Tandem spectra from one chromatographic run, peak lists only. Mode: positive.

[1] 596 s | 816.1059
       m/z  intensità
---------------------
   184.073        100
   185.073          5
   549.489         10

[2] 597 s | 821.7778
       m/z  intensità
---------------------
   520.443         12
   521.448         25
   522.456         36
   523.462         40
   524.465         28
   546.457          6
   547.466         23
   548.474         61
   549.477        100
   550.480         83
   574.490         17
   575.493         36
   576.497         40
   577.508         20
   578.511         20
   603.521          9
   604.526         10
   804.702         20

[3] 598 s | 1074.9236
       m/z  intensità
---------------------
   264.268          5
   612.602          7
   630.614         19
  1056.907        100
  1074.916         83

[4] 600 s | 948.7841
       m/z  intensità
---------------------
   381.307          1
   449.366          2
   464.387          1
   465.395          2
   491.373          2
   493.387         13
   503.405          6
   505.422          2
   507.365          1
   509.382          2
   533.420          2
   601.519          5
   603.531         16
   604.534          2
   605.539          1
   631.561          3
   648.568          2
   649.562          3
   679.573          2
   763.664          4
   785.661          2
   791.654          2
   792.649          2
   792.676          2
   802.682          1
   803.692          4
   913.820          3
   948.776        100

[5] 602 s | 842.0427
       m/z  intensità
---------------------
    89.063          6
   184.072        100
   233.190          5
   569.439         19
   573.492         33
   575.495         12
   600.527         38
   601.530         29
   630.022          4
   806.643          5
   823.727          5
   824.003          5
   824.738         23

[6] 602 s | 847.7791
       m/z  intensità
---------------------
   546.458          9
   547.465         26
   548.472         50
   549.478         70
   550.483         65
   551.492         21
   552.494         14
   572.473         10
   573.482         32
   574.487         73
   575.493        100
   576.496         93
   577.508         12
   578.512         11
   600.502          9
   601.508         20
   602.514         25
   603.521         11
   604.527         11
   812.706          8
   830.718         60
   845.026          4

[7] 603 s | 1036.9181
       m/z  intensità
---------------------
   195.036         13
   264.268          7
   600.607          6
   618.617         17
   842.666          5
   977.704          6
  1018.897        100
  1036.909         51

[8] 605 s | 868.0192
       m/z  intensità
---------------------
    88.077         66
    89.082         44
    90.080         19
   117.107         14
   184.070         27
   189.167         18
   311.259         12
   523.478         15
   550.502         15
   551.470         15
   551.495         50
   552.486         23
   563.801         31
   564.798         54
   565.814         47
   576.505         31
   578.514         61
   579.528         16
   580.529         39
   593.507         56
   594.543         64
   595.570         24
   597.492         32
   601.518         96
   636.038         16
   850.709        100
   853.708         48
   864.995         29

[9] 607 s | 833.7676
       m/z  intensità
---------------------
   521.451          5
   533.454         14
   534.458         23
   535.469         34
   536.473         60
   538.486          6
   547.467         31
   548.472         45
   549.481          8
   550.487          7
   559.467         14
   560.473         26
   561.485         51
   562.488        100
   564.501          6
   573.482         24
   574.488         54
   575.499         25
   576.502         41
   577.516          5
   578.521          8
   587.503          8
   588.504         20
   589.515          4
   590.520         10
   602.518          6
   604.533          5
   816.707         20

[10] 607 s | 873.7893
       m/z  intensità
---------------------
   184.074         69
   185.077         10
   263.237          4
   572.473          8
   573.482         38
   574.489         71
   575.496         75
   576.502         95
   577.506         26
   578.511         19
   598.490          6
   599.497         25
   600.503         44
   601.510         38
   602.514         50
   603.528         19
   604.532         29
   838.726         10
   856.737        100

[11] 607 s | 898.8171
       m/z  intensità
---------------------
   597.485         11
   598.488         37
   599.495         71
   600.503         77
   601.508        100
   602.519         37
   603.522         39
   863.733         10
   881.745         91
   895.877          4

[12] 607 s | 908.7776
       m/z  intensità
---------------------
   575.504          6
   587.497         20
   589.532         10
   597.499          5
   598.474          4
   599.499         25
   600.504         19
   601.510         32
   602.511         12
   603.526         18
   609.483          6
   611.511          9
   623.493          6
   627.511          6
   825.686          7
   826.691        100
   881.747          7
   891.739         14

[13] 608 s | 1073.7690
       m/z  intensità
---------------------
   116.968          5
   195.035        100
  1073.764         76

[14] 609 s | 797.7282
       m/z  intensità
---------------------
   495.435          1
   496.443          3
   497.445          4
   498.446          3
   521.453          3
   522.459          9
   523.461         23
   524.464         24
   525.478         12
   526.477          9
   549.480          1
   550.487          8
   551.489         16
   552.493         16
   553.510          2
   554.505          2
   578.521          1
   579.525          4
   580.523          3
   797.727        100

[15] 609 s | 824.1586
       m/z  intensità
---------------------
   521.451          5
   522.459         17
   523.459         33
   524.466         34
   525.477         17
   526.478         13
   547.470          6
   548.471         30
   549.477         75
   550.484        100
   551.492         93
   552.493         84
   576.502         20
   577.507         45
   578.511         51
   579.523          8
   580.527          6
   606.541          4
   806.719          8

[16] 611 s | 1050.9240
       m/z  intensità
---------------------
   195.037         52
   196.040          6
   264.270          6
   614.622          6
   632.628         17
  1032.910        100
  1050.917         50

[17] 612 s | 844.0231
       m/z  intensità
---------------------
   184.074        100
   261.224          5
   547.472         16
   573.484         33
   575.494         11
   577.515         14
   577.532          5
   603.554         16
   659.579         17

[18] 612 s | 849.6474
       m/z  intensità
---------------------
   547.468          8
   548.474         27
   549.478         51
   550.485         60
   551.492         51
   552.495         35
   573.485          5
   574.491         26
   575.494         62
   576.501         87
   577.508        100
   578.511         80
   602.519          8
   603.524         19
   604.528         18
   832.734         21

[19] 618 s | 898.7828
       m/z  intensità
---------------------
   245.226          5
   261.222          9
   263.237         13
   265.252          7
   337.273          9
   339.289         11
   525.464          4
   575.499          4
   599.496         86
   601.104          6
   601.511         97
   602.550          4
   602.918          5
   603.122          7
   603.526         34
   627.530          5
   863.742         20
   881.748        100
   895.900          9
   898.773         59

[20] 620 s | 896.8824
       m/z  intensità
---------------------
   184.073          5
   311.240          9
   313.275          7
   549.482          8
   551.500        100
   575.501         35
   577.515          8
   597.486         31
   599.502         68
   601.520         26
   623.504         57
   625.513          5
   879.743         55

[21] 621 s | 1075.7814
       m/z  intensità
---------------------
   116.968          5
   195.036        100
   881.752         10
  1075.786         97

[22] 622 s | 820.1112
       m/z  intensità
---------------------
   185.075          4
   521.446         37
   521.468         14
   523.449         28
   523.472         14
   547.461         36
   547.486         21
   547.512         21
   548.465         46
   549.467         29
   549.487        100
   575.499         69
   634.583         31
   704.639         16
   762.595          8

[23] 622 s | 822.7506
       m/z  intensità
---------------------
   239.237          5
   523.467         58
   549.482        100
   551.498         66
   577.514         65
   805.723          5
   820.105          4
   822.743         40

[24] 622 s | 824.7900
       m/z  intensità
---------------------
   523.469         10
   524.473         23
   525.476         23
   549.485         28
   550.488         84
   551.492        100
   552.504         32
   553.507         37
   577.514          8
   578.520         24
   579.523         33

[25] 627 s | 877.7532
       m/z  intensità
---------------------
   575.499         15
   576.504         56
   577.508        100
   578.512         90
   579.523         46
   580.525         35
   601.514          5
   602.520         26
   603.524         57
   604.528         61
   605.539         32
   606.543         28
   860.763         21

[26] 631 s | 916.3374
       m/z  intensità
---------------------
    59.064          6
   602.521          4
   610.872          4
   611.876         49
   612.882         43
   613.888         15
   616.536          4
   617.544          3
   618.552          3
   905.751          2
   916.335        100

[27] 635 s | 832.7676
       m/z  intensità
---------------------
   533.486          9
   535.506        100
   537.514          4
   551.499         18
   559.508         10
   561.520         82
   573.481         19
   575.506          4
   587.541          7
   815.750         26
   832.766         96

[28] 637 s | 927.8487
       m/z  intensità
---------------------
   289.253          7
   290.256          5
   339.290          9
   340.292          6
   578.521          4
   599.499         13
   600.505         20
   601.508         10
   602.521         16
   603.531         50
   604.536        100
   605.553          7
   606.553         19
   626.519          8
   627.533         35
   628.535         83
   629.548         22
   630.551         46
   632.568          5
   892.780          7
   910.789         59

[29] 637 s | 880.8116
       m/z  intensità
---------------------
   577.511          3
   578.519         12
   579.522         26
   580.523         32
   581.527         20
   604.535          4
   605.537         14
   606.538         21
   607.543         13
   863.780          2
   880.806        100

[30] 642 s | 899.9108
       m/z  intensità
---------------------
   184.074         12
   599.501         31
   600.505         71
   600.598          5
   601.515         54
   602.520        100
   603.520          7
   604.532          7
   882.753         53

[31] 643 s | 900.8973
       m/z  intensità
---------------------
   184.073          8
   601.515        100
   603.531         51
   883.769         12

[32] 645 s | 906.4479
       m/z  intensità
---------------------
   577.514          7
   591.528          7
   603.526         24
   604.534         52
   605.538        100
   606.543         95
   607.546         34
   608.557          5
   617.546          6
   888.795          5

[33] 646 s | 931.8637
       m/z  intensità
---------------------
    59.063         25
   601.514         18
   602.518         45
   603.524         67
   604.528         57
   605.538         17
   606.542         12
   629.547         14
   630.551         48
   631.556         95
   632.561        100
   633.570         61
   634.573         57
   873.711          6
   896.797          5
   914.811         49
   928.852          7

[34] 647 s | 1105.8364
       m/z  intensità
---------------------
   116.969          5
   195.036        100
   911.786          4
  1105.830         91

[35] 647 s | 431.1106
       m/z  intensità
---------------------
   116.968         19
   195.035         74
   237.082        100
   431.109          7

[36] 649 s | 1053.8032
       m/z  intensità
---------------------
   116.968          6
   184.075          5
   193.019          4
   195.035         96
   782.755          4
   859.689         17
   859.771          9
   879.817          7
  1053.796        100

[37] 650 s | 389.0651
       m/z  intensità
---------------------
   116.969         32
   134.979          5
   195.037        100
   371.055         16
   389.066          5

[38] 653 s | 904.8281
       m/z  intensità
---------------------
   265.253          8
   339.289          4
   575.500         24
   577.513         51
   603.529         87
   605.544        100
   606.585          6
   606.954          6
   607.159          9
   607.354          5
   607.555         18
   631.560         54
   633.579         18
   887.800         21
   901.927          7
   904.821         51

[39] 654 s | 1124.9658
       m/z  intensità
---------------------
   195.036          3
   237.083         18
   238.086          2
   545.456          2
   547.465          2
   571.468          9
   573.487          8
   575.501          8
   577.515          2
   597.482          3
   599.503          5
   601.516          8
   603.534          3
   825.693         14
   827.707         11
   851.709         13
   853.725         40
   879.730          2
  1107.952          3
  1124.973        100

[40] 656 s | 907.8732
       m/z  intensità
---------------------
    59.064         17
   577.510          9
   578.517         16
   579.523         17
   580.524         12
   603.531          7
   604.534         31
   605.540         67
   606.547         93
   607.554        100
   608.558         82
   609.571          5
   632.565          9
   633.569         21
   634.573         21
   890.811          8
   904.923          4

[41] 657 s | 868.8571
       m/z  intensità
---------------------
   579.532         46
   580.534        100
   581.536         99

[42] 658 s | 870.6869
       m/z  intensità
---------------------
   184.074         18
   571.468          5
   573.484         28
   575.504          5
   579.536         11
   580.532         48
   581.537         89
   582.542        100
   583.545         62
   599.502         19
   853.725         10

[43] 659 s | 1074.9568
       m/z  intensità
---------------------
   519.438          3
   521.454          6
   523.469          3
   545.455          4
   547.468         13
   549.486         18
   551.499          6
   573.483          5
   575.501         10
   577.515          8
   603.534          3
   775.678          6
   777.684          1
   783.683          1
   801.691         19
   803.702          4
   829.727          3
   880.690          1
   880.735          2
   880.762          1
   910.802          1
   997.784          2
  1014.787          2
  1027.823          1
  1057.927          5
  1074.956        100

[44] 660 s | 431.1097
       m/z  intensità
---------------------
   116.968         15
   195.036         69
   237.084        100
   431.111          8

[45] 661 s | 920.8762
       m/z  intensità
---------------------
   576.504         11
   577.507         12
   591.526          4
   592.536          5
   593.538          5
   603.531         16
   604.535         48
   605.539         54
   606.551         12
   607.550         14
   617.547          4
   618.549         14
   619.559         40
   620.566         87
   621.569        100
   622.580          8
   623.584          9
   633.570          5
   646.578          8
   647.582         15
   648.597          5
   649.601          6
   903.818          9

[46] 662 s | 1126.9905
       m/z  intensità
---------------------
   237.083          2
   261.218          1
   545.454          2
   547.470          3
   549.483          3
   571.468          4
   573.485         20
   575.499         18
   577.513          5
   599.500          7
   601.516         11
   603.532          7
   809.689          1
   827.705         20
   829.723          8
   837.725          2
   853.723         23
   855.737         26
   881.749          2
  1109.963          4
  1126.985        100

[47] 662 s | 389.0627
       m/z  intensità
---------------------
   116.969         32
   134.980          5
   195.037        100
   371.055         17
   389.067          5

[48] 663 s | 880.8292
       m/z  intensità
---------------------
   551.500         32
   579.529        100
   593.547          5
   607.560         87
   880.822         65

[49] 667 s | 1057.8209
       m/z  intensità
---------------------
   116.968          5
   195.036         95
   997.796          4
   997.825          5
  1057.825        100

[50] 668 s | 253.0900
       m/z  intensità
---------------------
    59.064         45
   116.969         75
   134.979          6
   195.037        100
   253.091         12

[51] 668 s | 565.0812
       m/z  intensità
---------------------
   195.036         26
   310.994          5
   329.006         14
   371.053        100
   565.078          8

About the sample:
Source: Mus musculus
Sample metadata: strain: BKS (C57BLKS/J); material: sciatic nerve; time: 36 weeks of age; method: QTOF positive mode; genotype: wild type; treatment: control diet
Data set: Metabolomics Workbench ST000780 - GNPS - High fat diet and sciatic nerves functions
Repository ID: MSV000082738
